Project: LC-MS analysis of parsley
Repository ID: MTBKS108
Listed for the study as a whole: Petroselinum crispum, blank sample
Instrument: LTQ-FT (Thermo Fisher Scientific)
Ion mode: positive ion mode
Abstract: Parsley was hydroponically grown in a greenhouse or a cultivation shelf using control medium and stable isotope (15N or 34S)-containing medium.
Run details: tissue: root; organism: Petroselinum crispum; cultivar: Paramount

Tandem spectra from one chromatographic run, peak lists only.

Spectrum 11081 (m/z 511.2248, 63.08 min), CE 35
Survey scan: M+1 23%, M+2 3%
Ion m/z:
173.074,219.172,235.158,241.122,253.174,273.188,275.205,292.347,293.256,317.195,319.301,345.384,359.322,363.309,387.250,405.305,447.326,449.504,465.389,475.466,492.917,493.517
Relative intensity:
0.051,0.227,0.035,0.133,0.040,0.044,0.261,0.049,0.098,0.046,0.049,0.031,0.042,0.145,0.054,0.375,0.063,0.036,0.100,0.047,0.392,1.000

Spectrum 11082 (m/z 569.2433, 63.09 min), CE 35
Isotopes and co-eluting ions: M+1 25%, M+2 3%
Ion m/z:
180.964,217.133,235.198,241.150,273.246,275.228,277.174,293.211,317.354,403.271,405.418,420.448,421.329,438.456,439.319,475.424,492.337,493.286,523.347,533.375,550.331,551.319
Relative intensity:
0.089,0.035,0.050,0.040,0.095,0.106,0.046,0.049,0.123,0.238,0.179,0.077,0.323,0.040,0.082,0.120,0.036,0.070,0.039,0.036,0.193,1.000

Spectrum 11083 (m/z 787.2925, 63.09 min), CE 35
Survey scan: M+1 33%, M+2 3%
Ion m/z:
329.225,457.312,511.375,563.354,581.339,587.345,639.445,640.394,657.390,658.411,711.373
Relative intensity:
0.109,0.063,0.040,0.035,0.081,0.040,0.186,0.037,1.000,0.188,0.045

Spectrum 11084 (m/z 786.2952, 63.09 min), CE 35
Ion m/z:
328.182,329.335,457.330,510.333,511.311,562.312,580.259,581.421,586.283,637.522,638.413,639.507,655.539,656.435,657.499,710.376,768.488
Relative intensity:
0.077,0.083,0.045,0.036,0.031,0.036,0.077,0.053,0.054,0.051,0.220,0.058,0.177,1.000,0.257,0.034,0.061

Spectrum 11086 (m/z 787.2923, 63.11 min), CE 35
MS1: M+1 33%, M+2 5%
Ion m/z:
329.304,457.300,511.393,563.348,581.473,587.388,638.473,639.449,656.645,657.460,711.340,769.521
Relative intensity:
0.094,0.058,0.041,0.038,0.097,0.032,0.045,0.192,0.296,1.000,0.032,0.035

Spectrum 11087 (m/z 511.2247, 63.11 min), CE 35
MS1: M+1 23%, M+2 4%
Ion m/z:
173.089,219.069,241.245,275.174,292.173,293.101,317.355,319.217,363.189,387.373,405.325,447.296,449.343,465.259,475.419,493.240
Relative intensity:
0.034,0.195,0.096,0.214,0.032,0.078,0.036,0.038,0.084,0.060,0.250,0.053,0.033,0.080,0.042,1.000

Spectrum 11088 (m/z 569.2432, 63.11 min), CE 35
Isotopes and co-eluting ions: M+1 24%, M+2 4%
Ion m/z:
163.068,181.015,235.072,273.189,275.198,277.185,291.247,293.181,317.190,403.268,405.373,420.321,421.298,438.206,439.272,475.469,492.178,493.303,507.499,533.259,550.539,551.351
Relative intensity:
0.044,0.093,0.052,0.093,0.111,0.071,0.038,0.045,0.106,0.302,0.190,0.060,0.387,0.037,0.117,0.164,0.037,0.087,0.054,0.051,0.369,1.000

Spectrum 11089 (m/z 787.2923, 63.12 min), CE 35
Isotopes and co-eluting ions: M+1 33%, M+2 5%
Ion m/z:
329.265,457.331,511.323,563.358,581.359,587.362,639.418,640.508,657.400,658.420,711.420,769.462
Relative intensity:
0.103,0.062,0.041,0.031,0.081,0.039,0.175,0.039,1.000,0.199,0.033,0.031

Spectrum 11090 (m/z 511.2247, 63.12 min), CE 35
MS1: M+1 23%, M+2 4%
Ion m/z:
173.132,219.046,241.175,275.151,276.216,292.306,293.159,363.295,364.307,405.276,406.280,447.279,465.313,493.301,494.309
Relative intensity:
0.038,0.253,0.086,0.203,0.086,0.033,0.083,0.081,0.033,0.236,0.099,0.049,0.082,1.000,0.460

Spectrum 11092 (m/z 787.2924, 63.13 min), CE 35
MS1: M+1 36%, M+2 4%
Ion m/z:
329.251,457.276,511.346,563.215,581.323,587.356,638.615,639.550,656.536,657.436,711.378
Relative intensity:
0.114,0.055,0.039,0.039,0.118,0.032,0.035,0.168,0.177,1.000,0.037

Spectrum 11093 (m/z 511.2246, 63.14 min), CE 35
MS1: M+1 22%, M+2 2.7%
Ion m/z:
219.126,241.202,273.260,275.189,293.252,317.214,363.290,387.345,405.261,447.351,465.332,475.383,493.238
Relative intensity:
0.189,0.100,0.032,0.202,0.073,0.036,0.084,0.040,0.226,0.046,0.078,0.044,1.000

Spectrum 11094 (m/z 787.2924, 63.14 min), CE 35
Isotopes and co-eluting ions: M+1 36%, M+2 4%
Ion m/z:
329.249,457.321,511.380,563.408,581.381,587.304,639.422,640.394,657.444,658.423,711.404,769.420
Relative intensity:
0.105,0.052,0.039,0.034,0.083,0.044,0.172,0.051,1.000,0.240,0.043,0.037

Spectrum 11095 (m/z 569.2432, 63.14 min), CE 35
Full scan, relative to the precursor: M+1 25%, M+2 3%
Ion m/z:
180.878,235.034,259.261,273.293,275.217,277.071,291.357,293.166,317.240,369.197,403.313,405.334,420.471,421.312,439.374,475.317,493.311,507.332,523.425,533.249,550.345,551.412
Relative intensity:
0.085,0.066,0.038,0.109,0.105,0.056,0.052,0.070,0.122,0.040,0.251,0.218,0.092,0.361,0.089,0.172,0.092,0.040,0.039,0.056,0.181,1.000

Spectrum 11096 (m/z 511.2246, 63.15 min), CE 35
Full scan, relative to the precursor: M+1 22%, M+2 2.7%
Ion m/z:
173.153,219.061,220.098,235.017,241.109,273.190,275.260,276.199,293.182,294.203,317.269,363.270,364.358,387.363,405.256,406.398,447.268,465.323,466.351,493.311,494.320
Relative intensity:
0.042,0.276,0.038,0.033,0.103,0.031,0.182,0.075,0.082,0.031,0.031,0.077,0.033,0.032,0.234,0.099,0.043,0.083,0.045,1.000,0.479

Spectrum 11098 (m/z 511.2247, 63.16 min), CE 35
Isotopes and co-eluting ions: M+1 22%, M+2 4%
Ion m/z:
219.206,241.172,275.170,292.354,293.196,319.333,359.268,363.300,371.311,387.336,405.347,447.264,449.397,465.398,475.298,493.223
Relative intensity:
0.187,0.113,0.209,0.031,0.091,0.036,0.032,0.090,0.032,0.036,0.272,0.042,0.033,0.074,0.044,1.000

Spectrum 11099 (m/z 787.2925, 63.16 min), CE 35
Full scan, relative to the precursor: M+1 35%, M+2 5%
Ion m/z:
329.248,457.426,511.429,563.451,581.436,638.571,639.436,656.595,657.402
Relative intensity:
0.083,0.047,0.037,0.039,0.080,0.038,0.193,0.232,1.000

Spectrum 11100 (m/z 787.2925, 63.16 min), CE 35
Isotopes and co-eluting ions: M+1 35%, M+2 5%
Ion m/z:
329.288,457.355,511.339,563.368,581.366,587.359,639.440,657.414,658.391,711.314
Relative intensity:
0.097,0.047,0.036,0.036,0.081,0.036,0.180,1.000,0.142,0.038

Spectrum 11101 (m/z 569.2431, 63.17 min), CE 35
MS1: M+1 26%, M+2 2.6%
Ion m/z:
181.048,235.085,241.287,259.180,273.237,275.204,277.134,291.149,293.271,317.266,403.293,405.277,420.418,421.326,438.522,439.303,475.367,493.353,523.246,533.402,550.418,551.423
Relative intensity:
0.070,0.040,0.045,0.041,0.101,0.102,0.056,0.049,0.078,0.099,0.194,0.166,0.060,0.370,0.055,0.119,0.138,0.088,0.056,0.055,0.203,1.000

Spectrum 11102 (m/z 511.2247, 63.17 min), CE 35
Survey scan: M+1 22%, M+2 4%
Ion m/z:
219.063,220.152,241.132,242.243,253.090,275.170,276.223,293.237,294.161,363.217,364.325,387.279,405.300,406.297,447.401,465.280,466.370,493.318,494.328
Relative intensity:
0.264,0.045,0.107,0.031,0.034,0.217,0.087,0.107,0.031,0.068,0.038,0.032,0.228,0.127,0.036,0.069,0.058,1.000,0.608

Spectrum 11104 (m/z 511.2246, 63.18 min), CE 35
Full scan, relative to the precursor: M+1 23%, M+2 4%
Ion m/z:
173.153,219.161,241.234,273.189,275.223,293.264,317.351,319.297,359.334,363.261,387.365,405.408,447.333,465.325,475.302,493.246
Relative intensity:
0.043,0.205,0.108,0.038,0.184,0.082,0.037,0.041,0.032,0.086,0.049,0.233,0.052,0.081,0.038,1.000

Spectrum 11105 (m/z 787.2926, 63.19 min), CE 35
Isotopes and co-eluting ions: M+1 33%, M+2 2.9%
Ion m/z:
329.245,457.377,511.328,563.326,581.360,587.509,638.353,639.437,656.383,657.435,711.481,769.531
Relative intensity:
0.116,0.045,0.039,0.040,0.062,0.032,0.036,0.188,0.181,1.000,0.036,0.030

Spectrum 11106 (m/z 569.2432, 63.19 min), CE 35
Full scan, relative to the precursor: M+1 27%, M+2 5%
Ion m/z:
181.077,235.047,259.281,273.237,275.255,277.157,291.263,293.304,317.256,389.325,403.340,405.394,420.475,421.328,439.385,475.365,493.475,507.422,523.341,533.407,550.467,551.431
Relative intensity:
0.063,0.057,0.061,0.104,0.119,0.049,0.054,0.088,0.124,0.052,0.223,0.184,0.070,0.404,0.122,0.142,0.093,0.043,0.040,0.049,0.204,1.000

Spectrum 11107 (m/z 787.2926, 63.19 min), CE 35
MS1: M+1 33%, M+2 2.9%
Ion m/z:
329.223,457.303,511.355,563.366,581.325,587.345,639.400,640.423,657.388,658.402,711.356,769.482
Relative intensity:
0.103,0.057,0.040,0.031,0.084,0.040,0.169,0.057,1.000,0.286,0.035,0.031

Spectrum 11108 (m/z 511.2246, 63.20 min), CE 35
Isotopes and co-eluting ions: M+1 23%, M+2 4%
Ion m/z:
219.032,241.251,275.216,276.201,293.195,317.233,363.274,387.252,405.305,406.325,447.298,449.399,465.278,466.269,475.399,493.282,494.313
Relative intensity:
0.244,0.091,0.181,0.072,0.093,0.032,0.065,0.036,0.220,0.072,0.044,0.033,0.069,0.033,0.039,1.000,0.424

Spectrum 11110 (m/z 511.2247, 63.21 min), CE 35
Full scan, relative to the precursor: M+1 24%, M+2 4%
Ion m/z:
219.159,241.276,273.158,275.189,293.230,317.344,319.326,363.213,387.331,405.296,447.368,465.228,475.464,493.277
Relative intensity:
0.203,0.113,0.034,0.215,0.086,0.042,0.039,0.093,0.039,0.258,0.059,0.093,0.037,1.000

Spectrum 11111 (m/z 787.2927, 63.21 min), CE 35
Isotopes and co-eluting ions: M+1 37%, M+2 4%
Ion m/z:
329.298,457.292,511.369,563.479,581.274,587.327,638.646,639.465,656.583,657.408,711.537,769.468
Relative intensity:
0.090,0.068,0.051,0.034,0.123,0.038,0.046,0.179,0.221,1.000,0.032,0.031

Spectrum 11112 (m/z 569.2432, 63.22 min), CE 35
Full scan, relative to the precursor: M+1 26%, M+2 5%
Ion m/z:
163.034,181.030,241.183,259.161,273.173,275.123,277.176,291.248,293.316,317.216,389.311,403.304,405.369,420.307,421.305,438.363,439.291,475.353,493.336,507.438,550.479,551.322
Relative intensity:
0.038,0.063,0.047,0.052,0.094,0.108,0.075,0.052,0.101,0.114,0.048,0.232,0.190,0.071,0.428,0.047,0.133,0.131,0.077,0.055,0.214,1.000

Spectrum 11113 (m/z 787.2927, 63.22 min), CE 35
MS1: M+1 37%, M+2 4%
Ion m/z:
329.297,457.313,511.345,563.342,581.318,587.376,639.415,657.422,658.465,711.389,769.412
Relative intensity:
0.094,0.047,0.034,0.031,0.085,0.035,0.182,1.000,0.108,0.036,0.032

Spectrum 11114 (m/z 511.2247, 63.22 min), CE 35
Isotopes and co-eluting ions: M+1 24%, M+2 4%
Ion m/z:
172.980,219.093,241.142,275.231,276.272,293.156,363.273,387.268,405.274,406.370,447.274,465.336,475.316,493.314,494.320
Relative intensity:
0.031,0.199,0.090,0.169,0.037,0.084,0.074,0.042,0.228,0.051,0.034,0.073,0.032,1.000,0.306

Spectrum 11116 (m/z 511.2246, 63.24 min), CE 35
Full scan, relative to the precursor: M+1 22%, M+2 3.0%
Ion m/z:
173.164,219.175,241.224,273.157,275.208,293.186,317.197,319.279,363.298,387.284,405.272,447.402,449.435,465.392,475.276,493.234
Relative intensity:
0.035,0.196,0.105,0.040,0.233,0.104,0.033,0.039,0.078,0.045,0.247,0.059,0.033,0.073,0.042,1.000

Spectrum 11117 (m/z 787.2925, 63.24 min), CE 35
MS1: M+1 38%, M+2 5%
Ion m/z:
329.245,457.317,511.378,563.424,581.362,638.670,639.416,656.433,657.412,711.468,769.557
Relative intensity:
0.086,0.052,0.037,0.041,0.092,0.058,0.168,0.197,1.000,0.033,0.037

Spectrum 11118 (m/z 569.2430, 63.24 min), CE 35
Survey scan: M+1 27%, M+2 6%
Ion m/z:
181.044,217.122,235.060,259.303,273.167,275.218,277.070,291.221,317.337,403.276,405.298,420.232,421.270,438.444,439.359,474.877,475.496,493.376,523.259,533.299,550.466,551.370
Relative intensity:
0.074,0.042,0.050,0.043,0.118,0.110,0.064,0.044,0.102,0.214,0.199,0.052,0.365,0.052,0.107,0.052,0.108,0.098,0.050,0.054,0.179,1.000

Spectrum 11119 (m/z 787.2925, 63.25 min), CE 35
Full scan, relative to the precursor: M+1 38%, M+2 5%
Ion m/z:
329.312,457.324,511.353,563.340,581.344,587.399,639.347,657.429,658.409,711.369
Relative intensity:
0.086,0.051,0.036,0.036,0.085,0.032,0.173,1.000,0.091,0.034

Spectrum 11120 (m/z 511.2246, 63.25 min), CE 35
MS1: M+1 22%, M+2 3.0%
Ion m/z:
173.109,219.065,235.226,241.147,242.240,275.155,276.168,293.146,317.285,363.254,364.292,387.327,405.283,406.353,447.247,465.314,466.313,475.297,493.326,494.299
Relative intensity:
0.030,0.223,0.032,0.112,0.037,0.189,0.086,0.096,0.033,0.074,0.039,0.044,0.202,0.113,0.046,0.069,0.051,0.035,1.000,0.498

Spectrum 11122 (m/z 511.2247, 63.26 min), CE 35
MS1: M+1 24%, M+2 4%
Ion m/z:
173.035,219.131,241.161,273.107,275.281,293.155,317.272,319.339,363.225,371.179,387.315,405.318,447.382,465.325,475.387,493.221
Relative intensity:
0.031,0.187,0.094,0.034,0.202,0.108,0.037,0.045,0.095,0.030,0.048,0.243,0.050,0.098,0.043,1.000

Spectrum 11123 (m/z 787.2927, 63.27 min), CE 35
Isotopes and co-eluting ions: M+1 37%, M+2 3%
Ion m/z:
329.268,457.395,511.303,563.341,581.418,587.363,638.553,639.452,656.623,657.452,711.461,769.559
Relative intensity:
0.107,0.056,0.045,0.050,0.103,0.044,0.050,0.229,0.327,1.000,0.044,0.037

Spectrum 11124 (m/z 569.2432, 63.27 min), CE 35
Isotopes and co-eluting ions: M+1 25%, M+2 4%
Ion m/z:
181.050,217.171,235.174,241.175,259.151,273.207,275.220,277.100,291.324,293.229,317.374,403.195,405.416,421.372,438.509,439.378,475.327,493.435,507.387,523.376,550.478,551.358
Relative intensity:
0.070,0.051,0.047,0.044,0.051,0.100,0.124,0.053,0.041,0.108,0.090,0.261,0.163,0.319,0.046,0.148,0.150,0.068,0.042,0.049,0.158,1.000

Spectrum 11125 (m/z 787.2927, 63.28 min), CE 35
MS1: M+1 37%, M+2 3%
Ion m/z:
329.273,457.300,511.353,563.347,581.342,587.290,639.411,640.452,657.411,658.397,711.384,769.459
Relative intensity:
0.087,0.048,0.033,0.036,0.079,0.041,0.177,0.033,1.000,0.143,0.037,0.032

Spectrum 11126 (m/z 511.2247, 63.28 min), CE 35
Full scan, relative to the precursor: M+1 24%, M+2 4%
Ion m/z:
173.136,219.042,220.171,241.181,273.228,275.164,276.228,292.364,293.172,317.281,363.224,387.243,405.270,406.355,447.371,465.311,466.293,475.347,493.315,494.382
Relative intensity:
0.042,0.237,0.033,0.106,0.032,0.214,0.049,0.032,0.089,0.039,0.089,0.035,0.209,0.094,0.046,0.077,0.034,0.036,1.000,0.425

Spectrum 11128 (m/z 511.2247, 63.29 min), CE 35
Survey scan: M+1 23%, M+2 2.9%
Ion m/z:
173.022,219.077,241.172,273.129,275.175,293.285,317.281,319.249,345.310,359.311,363.216,387.264,405.287,447.267,449.383,465.363,475.399,493.238
Relative intensity:
0.033,0.212,0.103,0.035,0.201,0.073,0.035,0.044,0.032,0.034,0.069,0.046,0.243,0.066,0.038,0.089,0.035,1.000

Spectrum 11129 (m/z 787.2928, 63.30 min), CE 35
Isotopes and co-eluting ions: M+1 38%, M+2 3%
Ion m/z:
329.217,457.357,511.219,563.469,581.448,587.404,638.702,639.414,656.573,657.404,769.433
Relative intensity:
0.112,0.058,0.044,0.036,0.084,0.031,0.056,0.199,0.251,1.000,0.031

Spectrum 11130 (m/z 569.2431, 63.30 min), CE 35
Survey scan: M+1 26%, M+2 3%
Ion m/z:
180.987,217.082,235.175,241.238,273.200,275.130,277.168,291.255,293.183,317.250,369.283,403.338,405.399,421.192,439.292,475.398,493.427,505.203,523.149,533.445,550.325,551.334
Relative intensity:
0.083,0.039,0.046,0.048,0.115,0.103,0.065,0.046,0.148,0.095,0.043,0.264,0.213,0.464,0.110,0.161,0.082,0.039,0.044,0.045,0.122,1.000

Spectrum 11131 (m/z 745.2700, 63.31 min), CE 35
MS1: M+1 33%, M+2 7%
Ion m/z:
596.578,597.383,614.607,615.392,727.356
Relative intensity:
0.209,1.000,0.080,0.312,0.065

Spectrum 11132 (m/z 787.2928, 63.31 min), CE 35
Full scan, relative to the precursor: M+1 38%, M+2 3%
Ion m/z:
329.223,457.292,511.263,581.351,587.377,639.397,640.422,657.393,658.405,711.375,769.453
Relative intensity:
0.098,0.048,0.038,0.081,0.036,0.172,0.035,1.000,0.183,0.039,0.041

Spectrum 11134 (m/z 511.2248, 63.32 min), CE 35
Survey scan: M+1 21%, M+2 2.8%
Ion m/z:
219.103,241.170,273.211,275.233,292.213,293.246,317.291,319.343,359.374,363.205,387.377,405.300,447.477,449.402,465.240,475.266,492.595,493.337
Relative intensity:
0.244,0.108,0.036,0.253,0.031,0.107,0.041,0.032,0.034,0.094,0.055,0.288,0.055,0.031,0.116,0.037,0.099,1.000

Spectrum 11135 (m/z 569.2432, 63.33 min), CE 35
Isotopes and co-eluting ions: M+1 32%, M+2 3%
Ion m/z:
181.054,217.002,235.123,241.248,259.201,273.259,275.281,277.203,293.194,317.263,369.286,403.283,405.406,420.382,421.296,439.272,475.314,493.343,523.384,533.413,550.537,551.327
Relative intensity:
0.080,0.036,0.055,0.040,0.051,0.109,0.116,0.072,0.151,0.110,0.033,0.260,0.185,0.053,0.447,0.128,0.158,0.090,0.039,0.043,0.176,1.000

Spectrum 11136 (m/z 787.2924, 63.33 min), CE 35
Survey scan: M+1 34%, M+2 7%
Ion m/z:
329.243,457.293,511.417,563.361,581.435,587.422,638.552,639.477,656.511,657.401,711.393,769.430
Relative intensity:
0.107,0.056,0.037,0.036,0.098,0.033,0.057,0.188,0.264,1.000,0.037,0.033

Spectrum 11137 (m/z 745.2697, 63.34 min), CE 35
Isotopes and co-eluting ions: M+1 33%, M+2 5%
Ion m/z:
596.561,597.384,614.421,615.355,727.416
Relative intensity:
0.187,1.000,0.079,0.327,0.057

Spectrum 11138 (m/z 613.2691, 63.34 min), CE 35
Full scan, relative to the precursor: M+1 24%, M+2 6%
Ion m/z:
174.996,181.045,217.186,241.235,273.156,275.298,293.127,299.294,317.325,321.276,375.230,403.379,420.823,421.493,431.365,463.274,465.451,519.315,567.336,577.377,594.818,595.530
Relative intensity:
0.183,0.120,0.076,0.080,0.235,0.375,0.061,0.069,0.123,0.185,0.069,0.526,0.284,0.471,0.047,0.044,0.043,0.115,0.053,0.095,0.517,1.000

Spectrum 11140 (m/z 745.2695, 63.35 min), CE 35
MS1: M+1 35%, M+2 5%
Ion m/z:
596.579,597.418,614.441,615.346,727.498
Relative intensity:
0.159,1.000,0.065,0.315,0.044

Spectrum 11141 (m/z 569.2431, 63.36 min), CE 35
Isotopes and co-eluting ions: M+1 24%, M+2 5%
Ion m/z:
180.968,235.171,241.229,259.279,273.206,275.209,277.122,293.244,317.304,403.309,404.756,405.487,420.760,421.446,439.382,475.314,493.450,507.453,523.367,533.379,550.446,551.379
Relative intensity:
0.079,0.049,0.059,0.040,0.117,0.119,0.080,0.123,0.101,0.255,0.043,0.149,0.164,0.398,0.167,0.154,0.097,0.056,0.044,0.048,0.179,1.000

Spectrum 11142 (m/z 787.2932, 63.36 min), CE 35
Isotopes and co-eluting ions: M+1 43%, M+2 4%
Ion m/z:
329.255,457.366,511.328,563.296,581.231,587.192,638.366,639.419,656.603,657.451,711.399,769.485
Relative intensity:
0.109,0.062,0.048,0.041,0.123,0.049,0.042,0.206,0.337,1.000,0.037,0.043

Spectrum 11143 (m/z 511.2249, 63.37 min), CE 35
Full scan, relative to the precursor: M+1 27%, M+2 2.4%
Ion m/z:
173.115,219.051,241.246,261.290,275.152,293.286,319.362,363.276,371.288,387.382,405.299,447.336,449.334,465.390,475.440,492.744,493.369
Relative intensity:
0.032,0.206,0.096,0.032,0.234,0.080,0.031,0.080,0.033,0.057,0.258,0.068,0.040,0.076,0.049,0.136,1.000

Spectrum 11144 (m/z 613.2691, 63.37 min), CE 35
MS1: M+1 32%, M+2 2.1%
Ion m/z:
175.132,181.122,217.192,241.199,273.234,274.746,299.277,303.154,317.285,321.304,375.212,403.213,420.436,421.378,449.387,465.287,519.494,537.411,551.342,577.299,594.672,595.503
Relative intensity:
0.132,0.090,0.074,0.122,0.375,0.135,0.057,0.065,0.237,0.157,0.101,0.565,0.074,0.726,0.087,0.064,0.065,0.064,0.062,0.101,0.392,1.000

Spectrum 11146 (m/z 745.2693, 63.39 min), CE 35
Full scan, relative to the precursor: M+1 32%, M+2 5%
Ion m/z:
596.616,597.376,614.428,615.352,727.494
Relative intensity:
0.194,1.000,0.063,0.343,0.067

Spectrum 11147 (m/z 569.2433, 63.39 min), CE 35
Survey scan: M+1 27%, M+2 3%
Ion m/z:
180.974,235.111,241.228,259.284,273.244,275.205,277.184,293.256,317.263,387.404,403.293,405.352,420.506,421.331,438.433,439.404,475.339,493.292,523.386,533.400,550.498,551.357
Relative intensity:
0.077,0.064,0.041,0.039,0.081,0.133,0.048,0.097,0.126,0.037,0.232,0.173,0.118,0.615,0.052,0.128,0.176,0.109,0.052,0.043,0.159,1.000

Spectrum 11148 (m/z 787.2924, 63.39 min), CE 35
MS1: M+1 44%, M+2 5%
Ion m/z:
329.221,457.407,511.396,563.384,581.337,587.325,638.521,639.435,656.391,657.427,769.449
Relative intensity:
0.100,0.060,0.054,0.046,0.088,0.031,0.049,0.175,0.240,1.000,0.041

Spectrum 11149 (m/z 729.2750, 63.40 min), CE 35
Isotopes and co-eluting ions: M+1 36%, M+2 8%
Ion m/z:
277.242,323.200,365.418,435.344,452.316,453.267,529.398,581.499,598.432,599.400,711.412
Relative intensity:
0.157,0.109,0.043,0.055,0.032,0.108,0.036,0.101,0.154,1.000,0.073

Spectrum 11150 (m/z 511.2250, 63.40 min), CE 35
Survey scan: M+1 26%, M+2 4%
Ion m/z:
173.142,219.165,241.229,261.133,273.048,275.173,293.158,319.296,359.363,363.256,387.303,405.258,447.285,449.296,465.232,475.349,493.282
Relative intensity:
0.039,0.187,0.081,0.051,0.042,0.199,0.085,0.047,0.032,0.074,0.051,0.239,0.060,0.051,0.100,0.044,1.000

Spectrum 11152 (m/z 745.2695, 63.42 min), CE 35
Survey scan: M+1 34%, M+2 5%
Ion m/z:
596.625,597.382,614.634,615.378,727.466
Relative intensity:
0.204,1.000,0.086,0.371,0.063

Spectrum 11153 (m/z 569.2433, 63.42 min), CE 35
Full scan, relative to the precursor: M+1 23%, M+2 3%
Ion m/z:
181.076,235.155,241.209,273.230,275.290,277.117,291.241,293.284,317.198,319.201,403.178,405.395,420.471,421.320,438.391,439.277,475.366,493.461,523.229,533.419,550.397,551.341
Relative intensity:
0.081,0.052,0.039,0.103,0.122,0.053,0.039,0.070,0.121,0.042,0.233,0.180,0.108,0.996,0.056,0.186,0.151,0.126,0.033,0.057,0.136,1.000

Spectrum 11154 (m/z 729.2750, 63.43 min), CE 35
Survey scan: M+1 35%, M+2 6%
Ion m/z:
277.232,305.142,323.149,365.361,435.331,452.344,453.294,529.463,581.375,598.560,599.387,711.466
Relative intensity:
0.211,0.034,0.130,0.039,0.074,0.035,0.131,0.037,0.096,0.252,1.000,0.078

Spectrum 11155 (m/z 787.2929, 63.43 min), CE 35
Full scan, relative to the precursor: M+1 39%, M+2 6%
Ion m/z:
329.194,457.372,511.431,563.354,581.315,638.408,639.429,656.654,657.439,711.336,769.448
Relative intensity:
0.132,0.060,0.059,0.044,0.099,0.062,0.185,0.388,1.000,0.034,0.064
